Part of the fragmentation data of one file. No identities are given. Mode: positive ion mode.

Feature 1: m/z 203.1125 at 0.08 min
{"peakList": [[59.0615,1.9],[60.0428,9.3],[82.9951,100.0],[88.1095,2.4],[101.0034,81.5],[102.0862,18.8],[102.1239,5.5],[110.9977,2.6],[118.0806,5.0],[119.0102,1.8],[128.9466,7.8],[143.0103,13.0],[143.0475,92.4],[161.0571,3.2],[161.0849,9.6],[162.0025,1.1],[168.0975,4.3],[186.1102,2.3]]}

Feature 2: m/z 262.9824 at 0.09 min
{"peakList": [[82.9979,45.2],[88.1130,3.9],[101.0089,55.4],[101.9494,9.2],[104.9919,37.0],[142.9770,5.7],[143.0196,29.5],[143.0546,100.0],[161.0663,4.3],[162.0062,13.2],[179.0553,2.4],[180.9697,4.7],[180.9806,12.1],[203.0305,11.8],[203.0766,35.6],[203.1120,88.6],[203.1511,4.5],[220.1119,2.7],[221.1033,4.9],[244.9115,2.8],[245.1391,2.8],[262.9820,96.9]]}

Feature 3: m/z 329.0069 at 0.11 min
{"peakList": [[77.0141,1.0],[80.9716,0.9],[88.1189,2.9],[95.0503,1.1],[98.9841,84.1],[128.9489,1.0],[162.9216,1.6],[162.9333,1.9],[165.0501,1.4],[174.9915,34.5],[176.9895,23.0],[183.0799,2.3],[187.1095,1.9],[209.0788,2.8],[250.9996,27.0],[252.9970,34.5],[268.9959,1.8],[270.1441,3.2],[287.1578,1.4],[310.8826,1.0],[312.1418,2.5],[329.0078,100.0]]}

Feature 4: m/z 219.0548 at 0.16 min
{"peakList": [[54.9854,5.7],[71.9497,2.2],[98.9712,100.0],[99.0075,1.0],[158.9890,12.4],[159.0254,41.2]]}

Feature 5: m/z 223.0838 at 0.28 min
{"peakList": [[64.9754,3.3],[93.0288,2.5],[102.1225,3.2],[102.9638,38.2],[103.9538,3.3],[121.0239,11.6],[134.8967,3.8],[139.0083,1.7],[139.0463,4.4],[143.0485,2.7],[149.0164,100.0],[162.9206,3.3],[162.9811,4.2],[163.0184,16.8],[163.1228,2.6],[177.0466,26.8],[178.8833,3.2],[181.0506,2.9],[181.0857,8.1],[195.1110,4.2],[205.1213,2.0],[207.0228,4.9]]}

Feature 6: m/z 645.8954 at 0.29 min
{"peakList": [[89.0566,53.0],[133.0797,100.0],[177.1036,58.3],[221.1292,15.5],[239.1362,17.8],[283.1619,29.8],[327.1879,26.3],[371.2102,29.6],[415.2368,27.5],[459.2610,26.4],[503.2889,18.6],[547.3049,13.6],[633.0985,30.7],[633.3485,32.7],[634.3557,28.0],[634.6879,13.1],[637.3533,58.3],[637.6064,48.3],[640.0296,49.5],[640.3627,24.6],[641.6084,77.7],[641.8610,81.2]]}

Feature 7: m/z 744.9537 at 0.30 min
{"peakList": [[89.0610,9.6],[133.0855,25.8],[177.1109,13.1],[221.1369,6.9],[239.1478,5.2],[283.1776,7.3],[327.2022,5.0],[371.2285,7.3],[415.2575,7.0],[459.2789,9.2],[547.3400,4.6],[717.4388,9.8],[718.4560,7.0],[732.4355,7.1],[733.7482,7.6],[736.4389,14.9],[736.6920,11.5],[739.4235,15.1],[740.4608,5.1],[740.6959,28.6],[740.9449,19.4],[744.9521,100.0]]}

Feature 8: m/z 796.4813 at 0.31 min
{"peakList": [[89.0603,5.1],[133.0855,12.7],[177.1113,6.4],[221.1375,2.4],[239.1485,3.0],[283.1751,3.4],[327.2029,4.5],[331.1751,2.6],[371.2266,5.3],[375.2006,3.0],[415.2577,3.5],[459.2792,3.2],[463.2551,2.3],[503.3079,2.5],[779.4492,4.2],[779.7861,2.7],[785.1266,13.2],[785.4605,10.3],[787.9650,3.0],[790.8030,28.7],[791.1382,19.7],[796.4789,100.0]]}

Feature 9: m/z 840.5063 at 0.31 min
{"peakList": [[89.0598,2.8],[133.0862,6.7],[177.1117,5.5],[221.1376,1.6],[239.1472,1.6],[265.1637,1.8],[283.1777,3.1],[327.2025,3.4],[371.2268,2.6],[415.2552,2.6],[419.2280,1.9],[459.2812,2.6],[507.2834,1.7],[547.3281,1.7],[591.3544,2.0],[760.9647,2.2],[823.4757,2.0],[829.1543,10.2],[829.4833,4.6],[834.8277,21.9],[835.1627,9.4],[840.5036,100.0]]}

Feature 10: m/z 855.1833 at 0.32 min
{"peakList": [[89.0590,3.5],[133.0855,7.8],[177.1115,5.2],[221.1383,1.7],[283.1747,2.7],[309.1887,1.9],[327.2013,2.9],[371.2260,2.8],[415.2531,2.8],[459.2769,1.7],[476.3147,2.0],[551.3037,2.0],[564.3590,2.1],[827.4987,2.8],[828.4985,2.4],[838.1533,1.7],[843.8296,9.8],[844.1652,4.2],[849.5063,24.7],[849.8390,7.8],[852.4730,2.0],[855.1798,100.0]]}

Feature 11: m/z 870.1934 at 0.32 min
{"peakList": [[89.0600,6.2],[133.0851,18.5],[177.1108,12.9],[221.1374,4.1],[327.2017,5.6],[371.2270,6.3],[415.2530,6.9],[419.2266,4.0],[459.2800,6.0],[463.2547,3.8],[503.3084,4.9],[507.2787,3.9],[547.3334,5.1],[564.3597,4.0],[595.3303,3.9],[711.0715,3.8],[853.5036,19.9],[858.8400,4.1],[862.0151,100.0],[864.5146,10.4],[864.8539,4.7],[870.1891,41.5]]}

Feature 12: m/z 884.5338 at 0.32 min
{"peakList": [[89.0605,1.9],[133.0852,4.9],[177.1120,3.2],[221.1377,1.3],[283.1727,1.7],[327.2016,1.9],[371.2354,1.7],[419.2240,2.4],[432.2808,1.5],[433.2058,1.7],[463.2589,1.3],[520.3259,1.7],[551.3116,1.4],[564.3657,1.4],[796.4722,1.3],[804.9816,1.7],[871.2746,1.4],[873.1760,6.3],[876.0084,1.9],[878.8586,14.4],[879.1885,6.2],[884.5284,100.0]]}

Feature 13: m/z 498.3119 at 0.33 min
{"peakList": [[87.0411,9.4],[89.0566,47.0],[133.0797,70.1],[155.0625,6.8],[177.1042,37.5],[195.1141,13.7],[221.1280,11.4],[239.1381,19.2],[243.1109,6.8],[283.1627,19.2],[287.1355,8.5],[327.1884,19.5],[331.1628,9.4],[371.2113,20.2],[375.1857,7.6],[415.2367,28.8],[419.2114,7.3],[459.2603,23.5],[481.2647,66.6],[486.9401,100.0],[487.2740,29.0],[492.9498,34.5]]}

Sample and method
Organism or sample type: Rattus norvegicus
Strain: high capacity runner (HCR)
Treatment: untrained control
Sex: Male
Method: RP LC-QTOF
Time: 4 week of age
Material: plasma
Study: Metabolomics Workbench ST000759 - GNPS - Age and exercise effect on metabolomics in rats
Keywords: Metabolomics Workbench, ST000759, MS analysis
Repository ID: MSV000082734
